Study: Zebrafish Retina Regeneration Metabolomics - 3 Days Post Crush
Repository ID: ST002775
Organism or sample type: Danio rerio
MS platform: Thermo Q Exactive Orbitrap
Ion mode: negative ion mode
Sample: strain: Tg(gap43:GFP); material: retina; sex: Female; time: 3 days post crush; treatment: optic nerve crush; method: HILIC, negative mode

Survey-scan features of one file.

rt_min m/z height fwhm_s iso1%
0.53 143.034 4.7e4 35 -
0.53 161.893 4.5e4 8 -
0.53 158.893 4.4e4 6 -
0.53 172.106 4.3e4 19 -
0.53 336.797 3.2e4 16 -
0.53 264.940 3.2e4 10 -
0.55 148.023 4.9e4 15 -
0.55 293.946 3.5e4 8 -
0.57 239.068 5.0e4 28 -
0.59 138.875 7.0e4 51 -
0.62 215.093 3.2e4 10 -
0.64 240.059 1.7e5 4 -
0.66 223.028 2.2e5 4 -
0.66 241.057 8.3e4 4 -
0.66 143.964 4.4e4 22 -
0.66 375.180 4.3e4 31 -
0.66 113.988 4.1e4 26 -
0.66 158.926 4.0e4 8 -
0.66 136.040 3.8e4 19 -
0.66 179.071 3.7e4 19 -
0.66 90.009 3.4e4 7 -
0.66 127.003 3.0e4 7 -
0.67 393.279 1.5e5 138 -
0.67 291.201 1.1e5 60 -
0.67 309.171 9.9e4 63 -
0.67 174.954 5.8e4 17 -
0.67 175.087 4.0e4 9 -
0.67 238.836 4.0e4 26 -
0.67 158.956 3.8e4 8 -
0.67 206.155 3.6e4 13 -
0.69 147.029 1.9e5 12 -
0.69 389.292 1.7e5 4 -
0.69 225.062 6.9e4 7 -
0.69 465.010 4.8e4 74 -
0.69 234.843 3.7e4 8 -
0.69 176.127 3.7e4 5 -
0.69 206.082 3.5e4 10 -
0.69 146.053 3.5e4 9 -
0.71 136.862 6.4e4 24 -
0.71 215.129 4.1e4 9 -
0.73 130.095 4.6e4 76 -
0.73 168.836 4.6e4 17 -
0.73 223.134 3.8e4 19 -
0.73 294.889 3.6e4 7 -
0.76 133.016 4.5e4 13 -
0.76 164.895 4.4e4 9 -
0.76 170.090 4.1e4 12 -
0.76 218.858 3.8e4 8 -
0.76 257.984 3.6e4 10 -
0.78 202.906 7.7e4 6 -
0.78 239.872 4.3e4 8 -
0.80 80.011 3.3e4 7 -
0.81 116.940 8.7e4 31 -
0.81 158.959 6.1e4 46 -
0.81 330.166 3.6e4 17 -
0.83 147.029 1.7e5 10 -
0.83 94.004 4.6e4 7 -
0.83 131.019 4.6e4 49 -
0.83 158.947 4.4e4 19 -
0.83 227.973 4.4e4 10 -
0.83 148.023 4.2e4 16 -
0.83 119.024 3.6e4 9 -
0.83 126.019 3.0e4 4 -
0.85 249.114 7.7e4 71 -
0.85 234.820 4.6e4 14 -
0.85 199.911 4.1e4 36 -
0.85 115.014 3.3e4 13 -
0.85 367.892 3.2e4 12 -
0.87 172.106 3.9e4 4 -
0.87 134.035 3.7e4 15 -
0.87 88.003 3.6e4 17 -
0.88 393.102 4.5e4 17 -
0.88 264.161 4.4e4 27 -
0.88 113.988 4.0e4 7 -
0.90 225.008 1.7e5 4 -
0.90 339.201 6.2e4 127 -
0.90 97.977 4.2e4 12 -
0.90 186.158 4.2e4 21 -
0.90 189.861 3.9e4 19 -
0.90 158.925 3.7e4 7 -
0.92 171.019 1.5e5 112 -
0.94 154.996 4.7e4 19 -
0.95 176.082 4.9e4 50 -
0.95 141.030 4.4e4 25 -
0.97 143.034 5.4e4 79 -
0.97 179.902 4.6e4 21 -
0.99 147.029 1.6e5 12 -
0.99 164.839 5.6e4 5 -
0.99 350.851 4.8e4 52 -
0.99 87.019 4.3e4 27 -
0.99 141.055 4.3e4 18 -
0.99 164.895 3.9e4 8 -
0.99 135.050 3.7e4 9 -
0.99 206.082 3.3e4 12 -
1.00 202.906 7.0e4 14 -
1.00 113.035 4.6e4 28 -
1.00 185.932 3.6e4 12 -
1.00 207.946 3.5e4 10 -
1.00 205.160 3.4e4 10 -
1.02 216.013 3.9e4 20 -
1.04 141.020 6.8e4 21 -
1.04 206.155 3.9e4 9 -
1.04 239.068 3.7e4 32 -
1.04 217.108 3.4e4 8 -
1.04 158.893 3.3e4 22 -
1.04 98.954 3.2e4 10 -
1.06 164.839 4.8e4 6 -
1.06 134.917 4.4e4 21 -
1.07 158.960 7.1e4 23 -
1.07 123.055 5.5e4 94 -
1.07 339.797 4.3e4 49 -
1.07 337.237 4.0e4 21 -
1.07 375.180 3.9e4 4 -
1.07 294.889 3.4e4 14 -
1.09 234.843 4.5e4 26 -
1.09 149.060 4.4e4 47 -
1.09 148.023 3.7e4 7 -
1.09 171.027 3.5e4 8 -
1.11 290.969 9.2e4 158 -
1.11 112.039 4.6e4 43 -
1.13 183.102 4.1e4 9 -
1.13 110.024 3.9e4 6 -
1.13 130.058 3.8e4 37 -
1.16 116.936 4.8e4 22 -
1.16 172.106 4.6e4 35 -
1.16 158.951 3.7e4 18 -
1.18 174.954 7.2e4 46 -
1.18 235.122 3.6e4 7 -
1.18 242.870 3.3e4 10 -
1.18 330.166 3.0e4 13 -
1.20 202.906 8.3e4 17 -
1.20 161.943 7.3e4 85 -
1.20 172.830 4.8e4 7 -
1.20 94.004 4.5e4 16 -
1.20 105.018 4.4e4 8 -
1.20 176.127 3.9e4 14 -
1.20 177.884 3.9e4 15 -
1.20 252.969 3.2e4 6 -
1.21 147.029 1.8e5 15 -
1.21 169.025 4.2e4 20 -
1.21 134.080 4.2e4 17 -
1.21 119.024 3.8e4 9 -
1.21 350.851 3.7e4 28 -
1.21 179.902 3.4e4 20 -
1.21 113.035 3.3e4 19 -
1.23 215.129 4.1e4 42 -
1.23 239.872 4.0e4 36 -
1.23 207.114 3.2e4 8 -
1.25 312.990 1.3e5 165 -
1.25 116.006 4.6e4 19 -
1.25 260.863 4.2e4 6 -
1.25 145.076 4.1e4 34 -
1.25 208.098 4.1e4 8 -
1.25 101.923 4.1e4 9 -
1.25 258.845 3.9e4 16 -
1.25 223.134 3.8e4 7 -
1.27 116.941 7.1e4 31 -
1.27 283.894 4.0e4 9 -
1.27 210.842 3.7e4 10 -
1.28 116.920 1.1e5 20 -
1.28 120.056 4.7e4 79 -
1.28 119.985 4.6e4 28 -
1.28 154.880 4.1e4 16 -
1.30 134.917 4.1e4 21 -
1.30 110.898 3.2e4 10 -
1.32 167.836 5.7e4 65 -
1.32 242.873 4.6e4 44 -
1.32 434.862 3.6e4 16 -
1.34 200.173 6.1e4 271 -
1.34 168.836 4.3e4 20 -
1.34 336.797 3.9e4 18 -
1.34 206.155 3.8e4 18 -
1.35 158.926 5.6e4 10 -
1.35 160.954 4.7e4 9 -
1.35 187.061 4.1e4 22 -
1.37 158.944 1.2e5 14 -
1.37 351.135 4.9e4 31 -
1.37 215.859 3.4e4 16 -
1.37 161.893 3.3e4 13 -
1.37 170.090 3.2e4 15 -
1.39 374.328 5.7e4 110 -
1.39 154.997 3.8e4 22 -
1.39 204.904 3.6e4 18 -
1.41 227.973 4.5e4 10 -
1.41 105.045 4.4e4 19 -
1.41 301.072 3.4e4 12 -
1.42 163.911 3.9e4 31 -
1.42 186.158 3.5e4 9 -
1.44 203.155 5.1e4 86 -
1.44 238.836 4.5e4 19 -
1.44 149.060 4.5e4 7 -
1.44 113.988 4.3e4 10 -
1.44 393.102 4.3e4 36 -
1.44 215.877 4.1e4 14 -
1.44 158.928 3.7e4 9 -
1.44 199.963 3.2e4 17 -
1.46 147.029 1.8e5 83 -
1.46 193.098 1.5e5 186 -
1.46 325.185 1.1e5 103 -
1.46 530.467 4.4e4 27 -
1.46 395.276 4.3e4 59 -
1.46 240.942 4.2e4 18 -
1.46 175.087 4.1e4 53 -
1.46 283.894 3.9e4 9 -
1.46 80.011 3.5e4 7 -
1.48 202.906 8.2e4 13 -
1.48 158.917 7.6e4 40 -
1.48 297.154 6.5e4 118 -
1.48 141.030 4.2e4 20 -
1.48 236.871 4.2e4 46 -
1.48 205.134 3.8e4 6 -
1.48 112.039 3.5e4 8 -
1.49 141.020 6.1e4 52 -
1.49 161.935 4.4e4 43 -
1.49 134.035 4.2e4 34 -
1.51 367.892 5.1e4 7 -
1.51 107.035 3.5e4 10 -
1.51 496.974 3.5e4 7 -
1.51 172.830 3.5e4 6 -
1.51 353.217 3.4e4 7 -
1.53 242.870 4.8e4 24 -
1.53 110.975 4.4e4 23 -
1.55 158.959 6.7e4 21 -
1.55 312.900 6.2e4 120 -
1.55 131.019 4.5e4 32 -
1.55 176.932 3.6e4 8 -
1.56 197.154 5.4e4 58 -
1.56 215.017 4.2e4 18 -
1.56 148.023 3.9e4 16 -
1.56 168.999 3.8e4 6 -
1.58 221.122 4.5e4 45 -
1.58 160.954 3.8e4 6 -
1.62 264.950 5.0e4 42 -
1.62 161.893 4.0e4 12 -
1.62 203.904 3.6e4 19 -
1.65 168.836 4.0e4 5 -
1.67 136.862 5.9e4 30 -
1.69 117.932 1.2e5 16 -
1.69 116.941 7.4e4 25 -
1.69 141.055 4.9e4 38 -
1.69 201.113 4.3e4 28 -
1.69 149.060 3.5e4 8 -
1.70 158.944 8.9e4 13 -
1.70 256.962 8.2e4 26 -
1.70 158.951 5.0e4 6 -
1.70 175.001 4.6e4 70 -
1.70 180.956 3.6e4 14 -
1.70 265.938 3.4e4 8 -
1.72 158.946 8.1e4 29 -
1.72 174.954 4.9e4 15 -
1.72 148.095 4.6e4 23 -
1.72 496.974 4.3e4 7 -
1.74 379.253 1.2e5 136 -
1.74 120.056 4.0e4 20 -
1.74 238.836 4.0e4 6 -
1.74 113.988 4.0e4 12 -
1.74 143.964 3.8e4 5 -
1.74 220.147 3.7e4 14 -
1.74 105.045 3.6e4 7 -
1.74 530.467 3.4e4 13 -
1.76 215.859 4.3e4 10 -
1.76 113.035 4.2e4 15 -
1.77 116.914 8.9e4 37 -
1.77 101.923 3.9e4 9 -
1.79 228.205 5.3e4 25 -
1.79 234.843 4.3e4 32 -
1.79 186.158 3.8e4 6 -
1.81 136.040 4.3e4 8 -
1.86 393.102 4.1e4 10 -
1.86 179.902 3.7e4 20 -
1.88 240.942 5.0e4 17 -
1.88 238.836 4.0e4 8 -
1.88 226.109 3.4e4 13 -
1.88 97.977 3.3e4 20 -
1.89 199.911 5.0e4 34 -
1.89 149.060 3.7e4 9 -
1.89 207.114 3.3e4 14 -
1.91 97.971 5.0e4 31 -
1.91 80.011 4.5e4 10 -
1.91 166.993 4.3e4 8 -
1.91 168.836 3.8e4 16 -
1.91 196.869 3.7e4 14 -
1.91 87.712 3.6e4 13 -
1.91 215.859 3.6e4 4 -
1.95 190.860 3.3e4 13 -
1.96 161.935 5.1e4 24 -
1.96 163.911 5.1e4 37 -
1.96 183.102 4.8e4 53 -
1.96 336.797 4.1e4 9 -
1.96 220.147 3.9e4 19 -
1.98 143.964 4.0e4 8 -
1.98 187.061 3.9e4 13 -
2.02 162.111 5.5e4 189 -
2.03 163.896 4.2e4 15 -
2.05 137.986 4.5e4 16 -
2.05 337.237 4.2e4 5 -
2.05 341.868 4.0e4 16 -
2.05 203.904 3.8e4 12 -
2.05 178.062 3.7e4 14 -
2.05 98.948 3.6e4 7 -
2.07 238.836 6.6e4 75 -
2.07 167.836 6.2e4 47 -
2.07 120.056 5.0e4 7 -
2.07 234.843 4.9e4 8 -
2.07 207.946 3.8e4 10 -
2.09 154.998 4.1e4 18 -
2.09 153.030 3.6e4 7 -
2.10 289.993 1.7e5 159 -
2.10 202.906 8.7e4 42 -
2.10 175.087 4.5e4 19 -
2.10 112.039 4.3e4 8 -
2.10 141.055 3.6e4 10 -
2.10 239.068 3.3e4 4 -
2.12 289.999 1.3e5 159 -
2.12 146.053 5.3e4 30 -
2.12 172.106 4.2e4 25 -
2.14 116.920 1.1e5 38 -
2.14 134.921 5.1e4 58 -
2.14 122.023 4.9e4 101 -
2.14 199.963 4.4e4 13 -
2.16 113.988 4.3e4 38 -
2.17 218.895 6.0e4 163 -
2.17 395.275 5.6e4 37 -
2.19 236.871 4.3e4 21 -
2.19 108.901 4.1e4 6 -
2.21 351.222 1.5e5 164 -
2.21 372.973 4.4e4 14 -
2.21 148.023 3.8e4 34 -
2.21 134.080 3.6e4 16 -
2.21 259.868 3.4e4 12 -
2.23 202.906 9.5e4 49 -
2.24 168.986 5.0e4 16 -
2.24 154.997 4.3e4 15 -
2.24 136.016 4.3e4 18 -
2.24 133.016 3.1e4 5 -
2.26 158.960 8.6e4 60 -
2.26 297.154 4.6e4 27 -
2.28 221.122 5.8e4 14 -
2.28 215.877 4.3e4 36 -
2.30 134.896 6.6e4 118 -
2.30 240.942 5.4e4 43 -
2.30 213.150 5.4e4 26 -
2.30 148.095 3.9e4 6 -
2.30 149.060 3.8e4 5 -
2.31 161.943 1.2e5 81 -
2.31 121.040 1.1e5 13 -
2.31 101.923 5.0e4 44 -
2.31 179.902 3.2e4 9 -
2.33 134.017 2.3e5 37 -
2.33 177.913 5.7e4 131 -
2.33 249.150 4.5e4 88 -
2.35 176.082 5.2e4 53 -
2.35 130.058 5.2e4 69 -
2.35 166.993 4.9e4 14 -
2.35 177.908 4.3e4 25 -
2.35 158.910 4.3e4 14 -
2.35 165.894 4.3e4 17 -
2.35 174.954 4.0e4 7 -
2.37 235.828 3.4e4 13 -
2.38 260.863 9.1e4 47 -
2.38 94.004 8.0e4 115 -
2.38 141.020 7.9e4 55 -
2.38 158.952 7.8e4 8 -
2.38 228.205 4.4e4 31 -
2.40 378.193 7.1e4 97 -
2.40 203.904 6.4e4 10 -
2.40 126.952 4.7e4 10 -
2.40 170.090 4.2e4 23 -
2.42 243.010 7.2e4 63 -
2.42 105.045 5.8e4 116 -
2.42 416.705 5.2e4 44 -
2.42 159.893 5.0e4 14 -
2.42 170.939 4.8e4 17 -
2.42 128.034 4.6e4 7 -
2.42 253.145 4.1e4 14 -
2.42 395.276 3.8e4 12 -
2.42 146.053 3.6e4 8 -
2.44 352.214 1.3e5 176 -
2.44 356.172 9.5e4 86 -
2.44 393.102 6.3e4 62 -
2.44 176.932 6.0e4 76 -
2.44 283.894 5.7e4 50 -
2.44 296.863 5.2e4 26 -
2.44 429.052 4.2e4 12 -
2.45 189.139 1.6e5 183 -
2.45 339.762 9.7e4 42 -
2.45 286.889 8.9e4 72 -
2.45 221.122 5.1e4 9 -
2.45 312.900 4.7e4 20 -
2.45 374.895 4.6e4 14 -
2.45 351.135 4.6e4 17 -
2.45 84.937 4.2e4 7 -
2.47 121.040 1.6e5 8 -
2.47 339.201 4.7e4 8 -
2.47 336.767 4.5e4 5 -
2.47 398.783 4.1e4 13 -
2.47 239.068 3.2e4 8 -
2.49 93.008 7.0e4 59 -
2.49 272.821 6.2e4 104 -
2.49 202.908 5.8e4 53 -
